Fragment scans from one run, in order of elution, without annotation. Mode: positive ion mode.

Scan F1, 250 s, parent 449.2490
mz|abundance
81.071|0.47
85.065|0.47
93.070|0.66
95.050|0.52
95.086|0.65
99.044|0.87
107.086|0.75
109.065|0.55
109.103|0.62
111.082|0.49
123.081|0.64
125.096|0.96
135.080|0.50
149.096|0.49
165.091|0.55
191.104|0.54
193.120|1.00
227.127|0.80
245.142|0.48
249.146|0.48
335.189|0.54
351.213|0.58

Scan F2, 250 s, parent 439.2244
mz|abundance
81.070|0.21
83.086|0.17
93.070|0.23
95.050|0.25
95.086|0.30
99.044|0.21
105.070|0.14
107.086|0.27
109.065|0.23
109.102|0.16
111.081|0.15
121.101|0.17
123.081|0.18
125.096|0.27
131.086|0.13
133.101|0.15
145.101|0.14
149.096|0.24
163.112|0.22
213.115|0.21
227.127|0.23
439.228|1.00

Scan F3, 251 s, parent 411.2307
mz|abundance
81.070|0.15
93.070|0.16
95.051|0.12
95.086|0.16
99.044|0.20
105.070|0.11
107.086|0.23
109.065|0.15
109.102|0.13
121.101|0.11
123.082|0.17
125.096|0.25
127.076|0.11
127.112|0.11
133.101|0.13
135.081|0.11
137.098|0.11
149.096|0.14
153.091|0.11
155.107|0.11
240.159|0.16
411.235|1.00

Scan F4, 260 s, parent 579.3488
mz|abundance
81.071|0.10
93.070|0.11
95.050|0.09
95.086|0.10
97.101|0.08
99.044|0.09
107.086|0.13
109.065|0.11
109.102|0.10
123.081|0.11
125.096|0.20
133.101|0.08
149.096|0.09
153.091|0.09
184.074|0.12
227.127|0.07
363.215|0.11
379.210|0.09
437.252|0.12
463.267|0.20
521.311|0.09
579.352|1.00

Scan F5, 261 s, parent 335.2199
mz|abundance
81.070|0.78
85.066|0.48
93.070|0.84
95.050|0.47
95.087|0.68
99.045|0.62
99.081|0.47
105.070|0.51
107.086|1.00
109.065|0.61
109.103|0.73
111.082|0.45
119.087|0.67
121.101|0.56
123.082|0.70
125.096|0.96
127.075|0.59
133.101|0.64
147.117|0.46
149.098|0.58
151.112|0.80
317.209|1.00

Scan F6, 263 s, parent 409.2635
mz|abundance
81.071|0.68
85.065|0.46
93.070|0.76
95.050|0.42
95.086|0.70
97.065|0.41
99.045|0.91
105.071|0.41
107.086|0.74
109.065|0.58
109.101|0.52
111.081|0.43
121.102|0.56
123.081|0.62
125.096|0.96
127.112|0.53
133.101|0.43
135.081|0.45
155.107|0.42
159.119|0.41
163.112|0.48
409.267|1.00

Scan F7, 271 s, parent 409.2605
mz|abundance
81.070|0.47
93.070|0.43
95.050|0.36
95.086|0.58
99.044|0.61
105.070|0.27
107.086|0.49
109.065|0.40
109.101|0.40
119.086|0.35
123.081|0.38
125.096|0.58
127.112|0.36
133.101|0.29
137.096|0.28
145.101|0.27
149.096|0.27
151.112|0.26
163.112|0.27
205.122|0.33
223.133|0.32
409.264|1.00

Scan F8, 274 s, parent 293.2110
mz|abundance
81.070|0.65
93.070|0.58
95.050|0.55
95.086|0.67
99.045|0.42
99.081|0.40
105.070|0.37
107.086|1.00
109.102|0.51
119.086|0.47
121.101|0.75
123.081|0.56
125.096|0.96
133.101|0.45
135.117|0.38
137.096|0.41
147.117|0.39
149.096|0.55
151.112|0.67
177.164|0.78
275.200|0.90
293.215|0.71

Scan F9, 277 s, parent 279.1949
mz|abundance
81.070|0.73
93.070|0.63
95.086|1.00
97.065|0.39
99.081|0.47
105.070|0.44
107.086|0.65
109.065|0.52
109.103|0.61
111.117|0.46
119.087|0.39
121.103|0.54
123.080|0.34
125.060|0.85
127.112|0.50
133.101|0.38
135.117|0.56
149.023|0.39
149.133|0.36
165.091|0.39
183.102|0.34
261.189|0.43

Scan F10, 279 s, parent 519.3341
mz|abundance
81.070|0.09
93.070|0.08
95.049|0.05
95.086|0.08
97.065|0.05
97.102|0.05
99.045|0.06
105.070|0.05
107.086|0.11
109.065|0.07
109.101|0.07
119.086|0.06
121.102|0.07
123.081|0.07
125.096|0.12
133.101|0.07
135.081|0.06
145.101|0.06
149.096|0.06
403.246|0.08
461.288|0.10
519.334|1.00

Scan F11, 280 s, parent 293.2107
mz|abundance
81.070|0.75
93.070|0.77
95.050|0.49
95.086|0.78
99.081|0.70
105.070|0.46
107.086|0.81
109.101|0.50
119.086|0.52
121.101|0.59
123.081|0.43
125.096|0.52
133.101|0.58
135.118|0.41
137.096|0.59
149.096|0.51
151.112|1.00
163.112|0.60
177.127|0.50
275.200|0.84
277.184|0.41
277.220|0.44

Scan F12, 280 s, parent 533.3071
mz|abundance
81.070|0.10
93.070|0.09
95.086|0.11
99.044|0.09
104.107|0.10
107.086|0.13
109.065|0.10
109.102|0.13
111.081|0.07
123.081|0.09
125.096|0.19
133.101|0.08
184.073|0.18
191.105|0.12
193.121|0.08
227.131|0.09
277.182|0.11
333.209|0.08
419.241|0.09
435.279|0.07
517.316|0.09
533.315|1.00

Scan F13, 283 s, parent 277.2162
mz|abundance
79.055|0.39
81.070|0.92
91.055|0.74
93.070|0.90
95.086|1.00
99.082|0.44
105.070|0.80
107.086|0.84
109.065|0.39
109.101|0.62
117.070|0.54
119.086|0.59
121.101|0.83
133.101|0.54
135.117|0.49
147.117|0.39
149.023|0.57
149.132|0.47
151.112|0.50
161.132|0.38
163.112|0.40
233.133|0.63

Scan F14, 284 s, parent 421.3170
mz|abundance
81.070|0.02
93.070|0.02
95.087|0.03
107.087|0.02
109.101|0.03
195.103|0.03
240.232|0.09
251.125|0.02
293.190|0.04
302.186|0.06
376.213|0.05
376.259|1.00
377.262|0.30
378.265|0.03
394.278|0.02

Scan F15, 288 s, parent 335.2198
mz|abundance
81.071|0.08
85.066|0.06
93.070|0.09
95.086|0.09
99.046|0.04
99.081|0.06
105.070|0.06
107.087|0.07
109.065|0.05
109.102|0.06
111.081|0.04
119.087|0.05
121.103|0.06
123.081|0.06
125.098|0.08
133.101|0.05
145.101|0.04
149.098|0.04
151.114|0.07
163.112|0.05
317.216|0.05
335.219|1.00

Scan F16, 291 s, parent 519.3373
mz|abundance
81.070|0.07
83.086|0.03
85.066|0.04
93.070|0.06
95.087|0.07
97.102|0.04
105.071|0.04
107.086|0.09
109.065|0.04
109.103|0.07
111.082|0.04
119.087|0.04
121.101|0.06
123.082|0.04
125.096|0.08
133.103|0.05
135.081|0.03
137.096|0.03
149.096|0.05
153.091|0.04
163.112|0.04
519.332|1.00

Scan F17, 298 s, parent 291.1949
mz|abundance
81.070|0.63
93.070|0.69
95.050|0.71
95.086|0.76
99.045|0.50
99.081|0.71
107.086|0.62
109.065|0.60
109.101|0.66
119.087|0.55
121.101|0.53
123.081|0.57
127.112|0.93
133.101|0.52
135.080|0.61
137.096|0.61
149.096|0.60
151.112|1.00
163.112|0.54
187.112|0.86
273.184|0.74
275.205|0.63

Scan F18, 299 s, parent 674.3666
mz|abundance
81.071|0.13
83.087|0.12
93.072|0.15
95.087|0.16
97.103|0.33
107.087|0.24
109.103|0.16
119.087|0.10
121.103|0.10
125.098|0.56
133.103|0.15
153.093|0.12
189.115|0.51
227.132|1.00
228.135|0.12
245.143|0.11
397.222|0.28
415.232|0.19
451.232|0.10
469.242|0.34
470.246|0.12
639.334|0.11

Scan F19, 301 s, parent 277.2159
mz|abundance
79.055|0.39
81.070|1.00
91.055|0.45
93.070|0.95
95.086|0.96
99.081|0.30
105.070|0.71
107.086|0.82
109.065|0.41
109.101|0.57
119.086|0.52
121.101|0.79
133.101|0.56
135.117|0.62
147.117|0.42
149.023|0.56
149.096|0.35
149.132|0.40
151.112|0.47
159.119|0.31
161.132|0.30
181.125|0.35

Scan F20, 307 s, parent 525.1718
mz|abundance
81.070|0.69
93.070|0.71
95.050|0.48
95.086|0.97
97.102|0.45
99.044|0.68
105.070|0.36
107.086|0.80
109.065|0.43
109.101|0.89
111.082|0.44
119.086|0.50
121.103|0.67
123.081|0.48
125.096|1.00
127.113|0.55
133.101|0.51
147.117|0.40
149.096|0.46
155.109|0.43
163.112|0.40
199.172|0.69

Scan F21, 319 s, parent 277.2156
mz|abundance
79.055|0.42
81.034|0.26
81.070|1.00
91.055|0.25
93.070|0.76
95.050|0.34
95.086|0.89
105.070|0.32
107.086|0.62
109.102|0.49
119.086|0.27
121.101|0.49
123.117|0.22
133.101|0.29
135.117|0.45
147.117|0.26
149.023|0.23
149.134|0.25
151.112|0.55
161.132|0.24
179.143|0.28
235.169|0.25

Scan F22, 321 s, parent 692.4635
mz|abundance
81.071|0.24
83.087|0.15
87.046|0.27
89.061|1.00
93.071|0.20
95.087|0.35
97.103|0.15
102.069|0.16
107.087|0.32
109.103|0.30
119.087|0.17
121.103|0.22
125.098|0.27
133.088|0.51
133.103|0.15
147.119|0.16
149.098|0.15
167.110|0.14
177.115|0.19
184.077|0.33
227.132|0.16
283.269|0.51

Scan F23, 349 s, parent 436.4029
mz|abundance
81.071|0.06
83.087|0.05
85.103|0.20
87.046|0.55
89.061|1.00
90.065|0.05
93.071|0.06
95.087|0.06
97.103|0.07
111.082|0.07
133.088|0.56
151.099|0.06
177.115|0.12
195.126|0.20
239.153|0.18
375.333|0.08
385.309|0.08
391.341|0.24
392.353|0.08
403.329|0.06
421.352|0.13
436.402|0.05

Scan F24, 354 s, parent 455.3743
mz|abundance
79.056|0.46
81.070|0.92
83.086|0.61
85.066|0.20
85.102|0.33
93.070|0.23
95.086|0.95
97.065|0.21
97.102|1.00
107.087|0.60
109.101|0.60
111.081|0.66
121.103|0.28
123.118|0.34
125.096|0.72
135.117|0.25
137.133|0.21
163.112|0.28
181.122|0.34
199.133|0.24
401.224|0.37
455.378|0.92

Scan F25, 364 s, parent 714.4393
mz|abundance
89.060|0.04
133.086|0.02
589.428|1.00
590.431|0.38
591.434|0.05
633.454|0.11
634.457|0.10
635.461|0.03

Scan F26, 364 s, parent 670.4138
mz|abundance
89.060|0.07
133.086|0.04
545.402|1.00
546.405|0.35
547.408|0.05
589.428|0.23
590.431|0.18
591.435|0.05

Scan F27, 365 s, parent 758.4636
mz|abundance
89.060|0.04
97.076|0.17
133.086|0.02
633.454|1.00
634.458|0.41
635.460|0.06
677.480|0.05
678.484|0.06

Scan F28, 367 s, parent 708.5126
mz|abundance
89.060|0.06
133.086|0.04
327.077|0.10
328.081|0.02
383.140|0.27
384.143|0.08
439.203|0.54
440.206|0.19
441.209|0.03
495.265|1.00
496.269|0.41
497.271|0.06
551.328|0.51
552.331|0.25
553.334|0.04
607.390|0.48
608.394|0.27
609.397|0.05
663.453|0.39
664.456|0.26
665.460|0.05

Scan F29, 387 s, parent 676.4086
mz|abundance
85.077|0.07
89.061|0.07
117.092|0.06
131.107|1.00
132.110|0.09
133.088|0.06
175.135|0.03
226.900|0.11
321.197|0.10
322.197|0.02
441.363|0.06
447.355|0.03

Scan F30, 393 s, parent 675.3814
mz|abundance
85.077|0.05
87.093|0.03
89.061|0.05
98.985|0.23
112.088|0.05
117.093|0.05
131.108|0.05
146.935|0.17
226.879|0.05
226.900|1.00
228.899|0.07
485.389|0.05
555.435|0.06
596.519|0.02
675.372|0.50

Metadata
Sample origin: Homo sapiens
MS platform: Q Exactive
Preparation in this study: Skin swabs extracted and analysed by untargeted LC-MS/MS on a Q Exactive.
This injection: material: skin swab
Dataset: MS Person Group 2
